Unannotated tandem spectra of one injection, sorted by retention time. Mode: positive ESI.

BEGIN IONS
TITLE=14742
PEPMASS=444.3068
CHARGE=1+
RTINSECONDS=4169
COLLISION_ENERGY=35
301.2968 258
327.2493 723
398.2460 342
408.2345 22
426.2870 999
END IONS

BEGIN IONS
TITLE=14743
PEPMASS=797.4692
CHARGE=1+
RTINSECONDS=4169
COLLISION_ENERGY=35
351.1589 31
365.2034 36
405.3557 71
421.3193 21
423.3992 490
441.2812 494
552.6144 29
581.2974 199
599.3884 999
617.0508 102
744.7011 28
778.8520 32
779.5986 24
END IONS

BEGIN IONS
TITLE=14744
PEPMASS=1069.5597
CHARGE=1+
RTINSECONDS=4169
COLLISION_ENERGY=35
476.1434 393
527.2259 308
639.1711 393
665.9044 999
767.6713 406
796.1716 882
841.6704 521
845.4537 569
860.4955 464
909.3438 843
937.3271 532
977.6721 625
1012.7217 420
1051.5813 569
END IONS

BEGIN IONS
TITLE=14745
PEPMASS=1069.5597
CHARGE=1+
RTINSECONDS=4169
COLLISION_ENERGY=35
590.6222 165
676.3385 127
728.9166 329
744.4493 301
866.7074 128
882.4005 368
920.1255 204
967.8540 387
970.9683 276
1022.0310 476
1026.6322 193
1031.0540 457
1038.6414 163
1048.5925 999
END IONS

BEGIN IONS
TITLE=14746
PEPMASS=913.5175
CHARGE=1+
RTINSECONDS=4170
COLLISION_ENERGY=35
424.5051 372
437.1737 307
475.5200 702
535.4194 329
541.3476 380
555.6279 599
636.4935 578
740.8431 976
779.6771 999
799.6816 294
809.6015 533
889.5606 850
895.7891 548
896.5887 340
END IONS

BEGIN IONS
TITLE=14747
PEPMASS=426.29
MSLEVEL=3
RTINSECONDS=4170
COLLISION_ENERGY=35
240.1830 33
268.2866 77
286.2041 732
327.2963 76
380.3501 299
398.2523 999
408.2785 94
END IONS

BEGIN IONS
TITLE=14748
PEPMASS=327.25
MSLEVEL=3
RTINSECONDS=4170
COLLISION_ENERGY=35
97.9987 182
143.0982 67
187.1153 999
237.2516 91
238.1676 26
255.2003 894
281.3091 33
END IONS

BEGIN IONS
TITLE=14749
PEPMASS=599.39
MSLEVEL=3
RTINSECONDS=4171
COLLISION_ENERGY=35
189.0887 82
201.2948 86
203.2005 93
253.1512 143
275.2557 136
338.7910 96
363.4893 124
365.2090 94
381.1562 101
393.1475 119
405.2305 118
423.3417 417
441.3211 340
581.4556 999
END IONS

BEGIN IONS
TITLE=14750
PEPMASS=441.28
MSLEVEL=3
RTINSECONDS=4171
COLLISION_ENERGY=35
177.0415 40
187.1157 29
205.2156 126
231.3956 33
255.1852 44
257.1540 105
290.4618 83
325.4332 30
329.2256 48
377.5598 50
383.3108 55
393.6132 62
405.4516 72
423.3691 999
END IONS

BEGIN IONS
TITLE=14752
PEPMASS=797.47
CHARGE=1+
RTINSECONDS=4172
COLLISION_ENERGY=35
338.9059 23
351.3244 22
405.4690 66
423.3552 369
441.3640 533
581.3490 248
599.3176 999
617.1111 109
635.1948 20
665.5190 22
779.4216 22
END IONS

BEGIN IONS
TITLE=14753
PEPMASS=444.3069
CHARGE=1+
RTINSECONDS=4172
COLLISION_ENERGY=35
301.2593 264
327.2592 672
398.2537 315
426.2570 999
END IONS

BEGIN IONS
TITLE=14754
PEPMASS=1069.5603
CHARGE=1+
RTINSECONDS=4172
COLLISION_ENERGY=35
653.8794 319
779.6316 250
840.8333 207
846.8822 238
851.0466 289
856.4142 540
861.4380 245
878.5184 253
934.4443 528
985.7378 951
1024.5754 264
1029.6982 718
1048.1658 999
1052.6201 321
END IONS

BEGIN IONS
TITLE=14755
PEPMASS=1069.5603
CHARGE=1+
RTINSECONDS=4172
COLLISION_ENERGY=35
344.4052 320
533.4686 361
549.2063 346
647.6755 313
744.7263 370
827.7728 408
946.9084 999
956.4884 239
957.9207 329
994.0626 330
1035.9706 635
1036.6655 255
1039.2542 989
1040.9803 287
END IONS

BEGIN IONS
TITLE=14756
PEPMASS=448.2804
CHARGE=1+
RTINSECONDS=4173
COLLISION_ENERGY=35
156.1169 222
265.0271 26
303.1059 463
313.1817 268
331.0686 999
331.7271 32
402.4258 21
429.1429 58
430.3846 141
END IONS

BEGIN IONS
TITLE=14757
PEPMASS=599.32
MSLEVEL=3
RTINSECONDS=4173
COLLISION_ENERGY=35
215.2453 316
229.1807 287
231.2731 313
247.0818 519
261.0141 216
294.9172 370
351.3587 925
365.6896 215
379.2894 208
395.3015 755
423.5015 999
441.4111 969
487.2374 243
581.5203 752
END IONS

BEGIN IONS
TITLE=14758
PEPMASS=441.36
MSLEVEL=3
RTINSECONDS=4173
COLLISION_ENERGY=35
163.3055 46
177.2529 32
195.0696 49
211.1793 39
229.3194 36
247.2684 57
259.3698 61
261.0982 36
269.1896 43
287.2709 108
383.7531 115
405.4662 121
411.3368 60
423.4749 999
END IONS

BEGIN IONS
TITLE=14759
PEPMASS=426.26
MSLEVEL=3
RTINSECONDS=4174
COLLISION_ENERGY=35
268.2207 86
286.2288 699
327.3401 65
380.3607 346
398.2518 999
408.3107 93
END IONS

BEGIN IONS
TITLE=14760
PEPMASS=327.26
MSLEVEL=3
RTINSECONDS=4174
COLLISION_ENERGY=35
98.0513 234
143.0002 62
187.0712 999
237.2824 123
238.2932 35
255.2255 957
END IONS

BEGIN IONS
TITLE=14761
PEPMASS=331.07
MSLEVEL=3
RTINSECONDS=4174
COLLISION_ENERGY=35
156.0985 130
287.2378 29
303.2348 999
END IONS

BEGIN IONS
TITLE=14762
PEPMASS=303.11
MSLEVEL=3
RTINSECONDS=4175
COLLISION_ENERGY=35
156.0992 999
240.0681 25
258.2608 27
285.2894 113
END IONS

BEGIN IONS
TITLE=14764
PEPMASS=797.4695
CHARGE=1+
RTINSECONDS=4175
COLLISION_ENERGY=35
405.2831 77
422.8907 64
423.4958 394
441.3461 534
458.4589 31
552.5315 32
581.4475 177
599.3408 999
616.4483 38
617.2651 93
665.4399 26
769.5080 31
779.0323 29
783.5859 41
END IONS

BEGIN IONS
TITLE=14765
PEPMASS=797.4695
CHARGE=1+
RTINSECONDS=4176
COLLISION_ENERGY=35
405.3444 103
423.3044 204
424.3123 239
440.0030 68
441.4927 318
442.3754 737
459.3633 69
581.5688 164
582.3528 251
599.3465 522
600.3791 999
617.9915 112
636.2457 57
788.9749 60
END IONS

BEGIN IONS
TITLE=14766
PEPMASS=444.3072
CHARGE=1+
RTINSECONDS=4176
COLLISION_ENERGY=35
286.2938 20
301.3437 244
327.3488 615
398.3267 337
426.3363 999
END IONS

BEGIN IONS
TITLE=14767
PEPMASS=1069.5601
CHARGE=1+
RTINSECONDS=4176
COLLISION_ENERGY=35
514.4770 278
557.6360 223
581.3828 469
670.4216 370
790.6240 846
800.7267 519
827.6650 524
902.9053 267
924.5409 999
972.0767 339
984.3052 354
1054.0383 493
1056.3552 295
1057.9534 407
END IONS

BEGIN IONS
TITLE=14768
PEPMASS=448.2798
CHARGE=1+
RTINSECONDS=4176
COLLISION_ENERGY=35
156.1393 231
265.2569 49
285.1325 39
303.1934 698
313.1614 277
331.1114 999
429.4449 28
430.3633 89
END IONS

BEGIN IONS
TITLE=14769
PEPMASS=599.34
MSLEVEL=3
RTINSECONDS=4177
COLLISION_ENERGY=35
193.2041 64
227.0769 129
238.9256 113
269.3731 89
281.4877 125
351.3183 150
363.2323 382
410.3152 162
423.4670 999
441.4073 386
581.5262 803
END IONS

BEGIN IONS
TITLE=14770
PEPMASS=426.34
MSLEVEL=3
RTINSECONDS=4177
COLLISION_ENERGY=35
240.1147 38
268.1419 74
286.1577 509
327.3750 43
380.2534 234
398.2337 999
408.2232 78
END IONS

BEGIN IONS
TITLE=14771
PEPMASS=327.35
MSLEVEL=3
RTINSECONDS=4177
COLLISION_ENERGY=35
98.0159 236
143.0692 61
172.0284 31
187.0465 749
210.5357 22
237.2534 206
238.2341 62
255.2114 999
281.3766 62
309.1291 25
END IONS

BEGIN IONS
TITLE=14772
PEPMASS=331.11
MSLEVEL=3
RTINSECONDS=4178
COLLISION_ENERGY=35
155.9651 46
303.1223 999
END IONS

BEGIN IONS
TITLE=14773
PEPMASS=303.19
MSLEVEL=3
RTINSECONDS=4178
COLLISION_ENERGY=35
156.1177 999
258.3219 21
285.2928 52
END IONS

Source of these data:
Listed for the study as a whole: food metagenome, blank sample
MS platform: LTQ-FT (Thermo Fisher Scientific)
This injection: organism: food metagenome; food: Natto
Title: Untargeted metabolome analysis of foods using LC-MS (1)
